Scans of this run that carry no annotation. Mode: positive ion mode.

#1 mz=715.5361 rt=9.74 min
main peaks (>25%): [335.255]
other peaks (<25%): [336.258, 403.279, 404.280]

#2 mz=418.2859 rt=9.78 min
main peaks (>25%): [136.038, 152.033]
other peaks (<25%): [154.048, 204.064, 218.083, 232.096, 250.104, 260.129, 292.155, 418.292]

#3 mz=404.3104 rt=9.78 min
main peaks (>25%): [120.079]
other peaks (<25%): [103.054, 115.958, 118.965, 121.064, 125.021, 149.056, 166.086, 171.956, 206.974]

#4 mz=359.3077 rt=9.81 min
main peaks (>25%): [95.084, 109.098]
other peaks (<25%): [81.066, 83.084, 96.088, 123.115, 137.127, 263.273, 281.282, 282.289]

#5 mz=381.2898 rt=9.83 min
main peaks (>25%): [95.047, 113.059]
other peaks (<25%): [109.100, 121.096, 135.118, 145.099, 221.186, 225.183, 239.197, 321.277]

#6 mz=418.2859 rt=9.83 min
main peaks (>25%): [136.038, 152.034]
other peaks (<25%): [108.042, 154.048, 204.064, 218.079, 232.096, 246.112, 250.105, 400.284]

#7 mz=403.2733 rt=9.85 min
main peaks (>25%): [113.059, 114.062, 115.961, 117.956, 125.021, 137.057, 177.091, 239.201, 247.933]
other peaks (<25%): [173.129]

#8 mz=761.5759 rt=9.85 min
main peaks (>25%): [184.073, 403.281]
other peaks (<25%): [185.076, 381.297, 404.284, 405.288]

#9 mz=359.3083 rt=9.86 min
main peaks (>25%): [95.084, 109.097]
other peaks (<25%): [81.067, 82.069, 96.087, 97.099, 111.117, 123.117, 137.132, 151.149]

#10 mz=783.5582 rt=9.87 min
main peaks (>25%): [403.282]
other peaks (<25%): [184.072, 404.285, 405.290]

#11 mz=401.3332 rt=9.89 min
main peaks (>25%): [137.058, 177.090]
other peaks (<25%): [109.064, 138.062, 149.094, 151.074, 163.074, 191.106]

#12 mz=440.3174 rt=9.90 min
main peaks (>25%): [158.033, 160.049, 305.281]
other peaks (<25%): [137.058, 159.038, 195.097, 199.074, 200.076, 306.284, 438.194]

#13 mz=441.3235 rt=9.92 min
main peaks (>25%): [158.034, 305.281]
other peaks (<25%): [159.038, 160.048, 165.090, 176.043, 176.987, 199.072, 306.282, 422.306]

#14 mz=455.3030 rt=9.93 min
main peaks (>25%): [173.020]
other peaks (<25%): [174.025, 175.036, 437.297]

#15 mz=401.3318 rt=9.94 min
main peaks (>25%): [137.059, 177.090]
other peaks (<25%): [109.063, 138.063, 151.074, 163.075, 191.106]

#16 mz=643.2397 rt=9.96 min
main peaks (>25%): [81.072, 123.041, 195.089, 217.127, 335.253, 640.432]

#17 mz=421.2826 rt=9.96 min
main peaks (>25%): [136.038, 137.042, 152.032]
other peaks (<25%): [108.044, 177.086, 180.030, 204.062, 218.077, 331.216, 419.301]

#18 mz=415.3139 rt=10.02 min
main peaks (>25%): [136.039, 152.036]
other peaks (<25%): [108.042, 154.050, 218.077, 232.096, 236.095, 253.192, 271.205, 400.282]

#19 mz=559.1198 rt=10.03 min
main peaks (>25%): [169.042, 225.047, 227.040, 285.010, 287.001, 300.063, 301.063, 355.066, 357.068, 358.067]

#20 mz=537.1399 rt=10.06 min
main peaks (>25%): [223.064, 225.044, 285.010, 299.061, 355.070, 356.072, 535.269]
other peaks (<25%): [286.013, 300.059, 357.059]

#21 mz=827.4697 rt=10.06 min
main peaks (>25%): [363.310, 381.315, 382.319, 399.325, 519.296, 549.268]
other peaks (<25%): [159.118, 331.183, 357.280, 550.262]

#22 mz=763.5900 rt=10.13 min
main peaks (>25%): [184.072, 379.282, 380.285, 407.312]
other peaks (<25%): [185.076, 186.077, 250.178, 337.258, 404.280, 408.315]

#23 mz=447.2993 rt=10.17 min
main peaks (>25%): [149.096]
other peaks (<25%): [97.067, 107.084, 109.102, 119.083, 123.116, 165.090, 205.125, 387.289, 445.275]

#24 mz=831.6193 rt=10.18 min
main peaks (>25%): [447.307, 448.311]
other peaks (<25%): [387.286, 407.312, 408.312, 449.315, 573.486, 828.499]

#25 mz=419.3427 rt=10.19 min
main peaks (>25%): [137.058, 177.090, 191.106]
other peaks (<25%): [136.051, 138.064, 149.095, 163.076, 178.093, 192.111, 400.334]

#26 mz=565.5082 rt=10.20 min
main peaks (>25%): [121.101, 135.115, 149.131, 247.241, 265.253]
other peaks (<25%): [109.100, 153.127, 163.146, 177.163, 529.495]

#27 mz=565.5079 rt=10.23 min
main peaks (>25%): [109.100, 121.099, 135.116, 149.131, 247.241, 265.252]
other peaks (<25%): [95.084, 139.111, 177.163, 266.256]

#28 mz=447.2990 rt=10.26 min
main peaks (>25%): [149.095, 165.088, 387.287, 388.290]
other peaks (<25%): [125.018, 139.074, 151.075, 163.116, 231.128, 388.245]

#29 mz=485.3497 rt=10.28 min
main peaks (>25%): [483.343, 483.381]
other peaks (<25%): [123.043, 155.141, 183.984, 209.078, 210.081, 228.229, 257.061, 482.333]

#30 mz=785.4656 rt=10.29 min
main peaks (>25%): [184.072, 405.295]
other peaks (<25%): [185.074, 401.300, 406.299, 491.264]

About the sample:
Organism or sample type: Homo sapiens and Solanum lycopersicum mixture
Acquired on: maXis
Material: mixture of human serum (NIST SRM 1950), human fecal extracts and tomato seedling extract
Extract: 70/30 methanol/water, SPE Oasis HLB
Serum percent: 40
Title: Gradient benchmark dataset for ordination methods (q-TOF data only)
